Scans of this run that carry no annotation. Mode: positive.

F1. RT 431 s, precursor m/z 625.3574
622.029 999
623.032 235
625.356 189
540.006 104
623.367 43
477.990 41

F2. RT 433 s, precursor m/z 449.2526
449.251 999
447.271 425
333.205 132
335.221 84
249.107 58
331.189 56
419.181 50
263.162 47
437.189 40
107.087 37
149.097 34
291.154 33
307.188 31
119.084 30

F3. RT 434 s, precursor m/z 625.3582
622.029 999
623.033 269
540.006 124
623.370 52
625.360 51
477.989 49

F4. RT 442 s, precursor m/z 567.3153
567.315 999
565.369 321
379.209 133
393.225 126
564.359 107
423.201 81
211.094 68
197.078 52
357.229 47
380.212 39
125.096 37
394.231 35
371.244 33
227.127 30

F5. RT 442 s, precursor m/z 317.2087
317.210 999
133.100 65
227.057 46
133.067 43
95.085 42
189.086 42

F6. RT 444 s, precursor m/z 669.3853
667.369 999
623.339 644
669.389 345
624.344 252
666.406 147
227.126 105
365.138 79
479.261 70
451.228 69
435.235 68
625.347 67
125.095 55
155.105 48
423.194 43

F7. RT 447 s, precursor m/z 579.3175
579.316 999
577.332 457
391.209 185
209.078 144
576.324 104
369.227 49
123.080 42
335.182 40
125.096 39
393.227 39
392.215 38
211.097 36
171.101 34
332.191 33

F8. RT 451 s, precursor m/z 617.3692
617.368 999
540.007 738
615.355 259
477.991 251
558.017 214
393.971 170
455.987 151
475.992 143
227.128 135
413.980 85
125.096 66
427.266 65
319.225 64
371.242 63

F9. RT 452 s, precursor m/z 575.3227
575.320 999
573.344 820
391.210 152
227.129 83
369.229 67
171.102 57
125.097 49
393.224 45
109.103 44
331.188 43
209.078 42
189.113 42

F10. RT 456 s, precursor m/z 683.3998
637.357 999
638.361 349
683.402 298
681.416 212
449.250 140
680.430 100
639.359 74
437.219 68
227.128 48
211.094 44

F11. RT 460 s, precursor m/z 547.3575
547.359 999
545.347 726
403.247 76
339.250 67
544.338 52
431.240 51
233.113 49
405.260 45
333.203 42
429.261 35
335.218 34
363.218 31
345.203 31
431.211 30

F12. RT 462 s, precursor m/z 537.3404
535.325 999
537.340 765
534.348 217
275.200 98
249.151 58
125.096 58
211.091 56
191.103 51
419.246 50
293.214 49
151.111 48
209.118 48
165.088 46
193.122 45

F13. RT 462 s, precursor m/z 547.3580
547.360 999
545.345 675
339.252 88
233.115 84
544.338 62
335.221 45
363.216 43
189.164 42
249.146 42
431.278 41
125.097 39
337.232 38
185.133 37
405.264 35

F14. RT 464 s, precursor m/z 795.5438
795.546 999
793.466 192
792.460 96
227.124 37
149.097 24
139.076 18
193.121 18
291.190 17
495.256 16
191.106 15
171.101 15
397.226 15
189.113 14
153.091 13

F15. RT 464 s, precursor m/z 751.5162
751.517 999
749.445 337
748.446 73
227.129 47
125.096 32
189.111 22
209.119 19
167.106 18
565.333 16
437.214 15
193.123 15
547.330 15
563.326 14
733.415 14

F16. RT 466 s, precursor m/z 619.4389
619.440 999
540.008 536
477.990 213
558.016 176
393.973 131
617.367 131
475.996 125
455.988 111
413.978 76
415.976 68
541.014 53
331.955 51
289.943 46
351.958 43

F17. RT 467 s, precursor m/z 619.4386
619.440 999
540.007 472
477.991 160
558.020 141
393.973 107
617.366 96
455.990 83
475.994 79
415.972 75
413.977 61
331.954 56
541.008 47
351.959 42
289.943 36

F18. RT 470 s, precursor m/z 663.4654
663.465 999
661.423 73
660.412 23
660.383 22
547.362 14
545.347 12
505.316 9
227.126 8
361.198 7
125.097 7
121.102 6
151.112 6
548.371 6
167.105 6

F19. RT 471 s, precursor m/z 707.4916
707.492 999
705.424 105
704.435 30
227.129 19
547.356 10
393.228 9
183.102 8
125.098 8
415.231 8
153.089 7
171.104 6
435.270 6
291.192 6
293.210 6

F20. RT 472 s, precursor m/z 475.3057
473.345 999
475.304 908
473.288 158

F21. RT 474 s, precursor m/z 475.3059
473.346 999
475.303 502
473.288 145

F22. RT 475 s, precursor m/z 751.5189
751.520 999
749.449 92
748.441 38
227.125 12
125.095 6
245.138 5
135.083 5

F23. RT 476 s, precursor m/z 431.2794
429.319 999
431.280 246
429.261 53
95.087 40

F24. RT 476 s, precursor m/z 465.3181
463.303 999
465.317 857
165.091 137
462.290 129
177.112 73
321.239 64
347.220 57
183.100 56
149.095 51
121.101 46
109.104 45
123.083 44
431.288 44
125.096 43

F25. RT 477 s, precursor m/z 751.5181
751.519 999
749.443 108
748.443 47
227.127 14
563.326 7
191.105 7
125.095 6
747.510 6
717.394 6
235.129 5

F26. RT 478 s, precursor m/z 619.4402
619.440 999
540.007 189
477.991 81
558.016 59
475.995 45
617.365 40
455.991 39
393.971 37
415.976 29
249.110 27
413.978 27
331.955 23
431.242 17
351.960 14

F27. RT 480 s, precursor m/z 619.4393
619.440 999
540.008 182
477.990 70
558.016 46
393.971 39
617.367 39
455.989 37
617.337 33
475.993 31
249.110 28
415.971 23
413.978 22
331.954 20
541.010 15

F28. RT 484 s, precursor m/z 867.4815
445.234 999
865.514 317
446.235 179
864.523 117
864.490 102
863.496 85
389.169 67
465.325 56
227.126 50
245.137 49
425.223 48
463.300 43

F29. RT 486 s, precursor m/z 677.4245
675.415 999
674.391 240
674.438 225
184.074 137
227.132 130
249.147 123
209.118 90
319.187 89
561.338 87
199.153 85
291.192 81
267.118 73
313.272 69
171.102 67

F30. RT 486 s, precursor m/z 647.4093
645.400 999
647.414 846
644.416 163
644.388 145
125.096 106
630.404 70
227.125 63
193.121 60
121.100 58
529.354 56
631.427 52
143.103 51
171.100 50
267.166 49

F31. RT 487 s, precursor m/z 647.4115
645.399 999
647.413 971
644.407 119
529.350 89
125.094 74
317.175 61
531.365 55
227.128 54
191.104 52
249.146 52
349.159 51
333.203 49
461.292 49
531.325 48

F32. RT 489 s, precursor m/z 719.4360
719.433 999
717.427 722
716.439 196
291.192 92
193.122 85
531.328 81
227.127 74
125.098 67
417.220 61
171.101 59
535.330 59
331.189 52
419.245 52
603.349 50

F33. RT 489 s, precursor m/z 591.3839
589.427 999
589.378 987
591.383 838
551.336 726
588.362 208
552.339 186
431.277 75
149.095 71
317.172 69
125.095 65
475.302 63
111.079 62
553.344 61
249.147 56

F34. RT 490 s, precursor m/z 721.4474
719.440 999
721.449 802
718.446 232
291.195 77
535.333 49
193.122 47
165.092 46
209.119 44
603.386 42

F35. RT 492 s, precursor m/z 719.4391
719.439 999
717.444 907
716.442 222
533.347 94
563.361 63
211.092 61
561.338 59
603.396 59
165.127 58
437.251 57
545.348 57
351.176 56
207.136 55
121.104 55

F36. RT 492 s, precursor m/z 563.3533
563.356 999
561.341 541
561.373 516
560.360 115
249.146 106
191.102 60
193.124 58
363.219 50
377.265 49
421.254 49
277.178 48
419.248 47
279.155 46
447.279 45

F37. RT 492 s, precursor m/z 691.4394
691.443 999
689.425 661
688.446 210
688.405 149
184.074 111
263.161 72
189.113 61
227.126 56
291.194 56
171.099 51
407.203 50
363.282 49
249.149 48
575.362 47

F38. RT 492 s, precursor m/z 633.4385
633.444 999
631.417 531
317.172 234
630.406 164
517.311 74
333.168 56
319.181 44
349.202 42
109.101 40
318.177 38
363.216 38
489.280 38
373.199 38
181.085 38

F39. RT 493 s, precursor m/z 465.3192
463.302 999
465.319 595
347.217 76
163.109 52
159.117 44
123.043 44
462.288 43
191.070 43
462.327 41

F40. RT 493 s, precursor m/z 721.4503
721.442 999
719.443 950
718.455 413
227.128 68
249.146 63
393.224 63
165.089 61
717.404 61
275.200 59
151.110 58
533.340 58
135.079 58
417.228 56
361.232 55

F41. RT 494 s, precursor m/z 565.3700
565.368 999
563.357 869
562.371 156
562.350 145
347.217 110
125.097 78
265.142 57
145.103 55
211.090 55
545.347 54
209.117 54
449.303 52
193.122 51
277.181 49

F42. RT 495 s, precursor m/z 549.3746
547.360 999
549.377 834
546.348 160
509.280 91
546.404 70

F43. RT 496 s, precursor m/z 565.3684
565.370 999
563.356 908
562.344 170
321.241 70
449.279 70
249.143 65
265.143 65
407.289 61
447.270 55
95.084 55
509.288 53
267.120 47
405.224 47
545.351 45

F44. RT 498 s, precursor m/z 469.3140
469.314 999
467.331 154
135.081 130
466.324 113
467.292 84
467.257 83
173.095 75
223.127 67
133.099 49
183.120 45
153.096 42
213.166 42
97.063 41
167.111 39

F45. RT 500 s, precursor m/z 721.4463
719.450 999
721.445 723
718.448 321
531.331 75
717.464 65
661.426 64
561.339 57
419.200 52
163.074 50
135.082 50
165.093 50
703.442 48
139.076 48
519.330 44

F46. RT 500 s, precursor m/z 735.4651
733.451 999
735.468 959
732.460 294
227.126 96
547.361 80
437.226 74
717.449 70
193.121 68
531.339 68
191.105 67
403.251 65
153.092 59
213.112 57
475.227 57

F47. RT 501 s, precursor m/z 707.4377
705.453 999
705.424 850
707.440 728
704.443 357
227.129 130
125.093 93
547.360 82
155.108 63
275.197 61
163.109 59
153.091 57
589.373 57
221.117 55
127.112 52

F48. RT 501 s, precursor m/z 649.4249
647.413 999
649.424 661
646.410 240
125.097 55
531.361 53
491.345 52
333.201 50
233.115 49
291.201 49
463.305 49
349.165 48
533.340 48
530.359 46
421.265 45

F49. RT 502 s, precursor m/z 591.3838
589.429 999
589.370 493
591.389 475
588.356 97
588.394 66
195.098 52
473.298 50

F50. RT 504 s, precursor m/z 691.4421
689.431 999
691.445 998
688.440 404
227.128 179
249.143 105
531.373 98
245.141 97
125.095 89
531.329 89
171.103 85
139.075 79
533.313 77
477.281 75
365.224 74

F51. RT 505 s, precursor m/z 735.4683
733.476 999
735.463 810
732.441 224
319.186 60
225.108 56
293.137 56
121.102 55
619.353 52
125.100 51
133.099 49
717.418 49
377.232 47
151.112 47
547.353 46

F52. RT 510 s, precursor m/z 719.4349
717.458 999
719.442 870
716.451 341
227.126 109
419.244 108
191.105 100
545.339 81
417.226 80
333.214 76
147.118 75
171.104 71
535.329 69
349.168 65
493.348 65

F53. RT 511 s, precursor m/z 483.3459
483.348 999
481.349 149
480.330 97
481.298 96
125.096 84
123.080 82
167.107 78
147.080 74
121.100 68
153.090 66
139.115 60
153.126 60
481.265 59
137.093 54

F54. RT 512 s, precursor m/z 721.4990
721.505 999
719.452 689
718.452 252
419.239 69
377.230 56
293.136 54
363.207 52
228.133 49
717.445 48
227.126 47
433.252 46
133.102 46
165.089 46
607.335 42

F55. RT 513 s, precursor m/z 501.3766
501.376 999
499.377 115
499.333 76
483.341 36
498.324 27
499.263 23
293.202 22
167.109 20
107.088 19
355.285 19
305.167 18
193.119 18
361.213 17
147.114 17

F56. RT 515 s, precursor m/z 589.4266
589.428 999
317.173 203
587.393 161
587.355 159
587.550 114
227.130 44
125.095 43
318.175 33
473.285 31
319.189 26
586.404 26
586.357 23
321.240 20
147.115 20

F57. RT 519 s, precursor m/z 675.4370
675.439 999
673.428 969
672.452 198
401.230 109
672.371 104
191.103 97
305.177 93
107.084 90
97.066 87
347.218 84
317.177 75
347.185 75
563.339 74
311.151 73

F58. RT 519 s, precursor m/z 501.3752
501.378 999
499.344 55
483.346 31
499.301 27
498.334 23
457.330 22
149.131 20
113.099 20
227.126 19
185.129 19
369.241 18
295.149 18
171.098 18
99.079 18

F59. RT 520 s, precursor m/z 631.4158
631.419 999
629.403 659
333.166 262
628.389 74
319.184 70
513.348 66
317.172 63
349.201 62
249.148 55
335.187 55
151.113 53
155.104 53
628.432 53
229.140 53

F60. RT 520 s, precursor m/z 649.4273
647.413 999
649.424 812
646.411 224
531.363 137
305.172 95
532.369 89
317.173 85
189.125 76
421.255 68
349.163 60
531.330 59
431.288 51
533.353 51
349.195 50

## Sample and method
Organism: Homo sapiens
Acquired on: maXis
Preparation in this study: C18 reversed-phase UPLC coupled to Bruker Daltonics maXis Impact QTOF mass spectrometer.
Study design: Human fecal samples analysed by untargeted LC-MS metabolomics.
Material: feces
Method: C18 reversed-phase UPLC, Bruker maXis Impact QTOF
Title: ONR - Human- QTOF
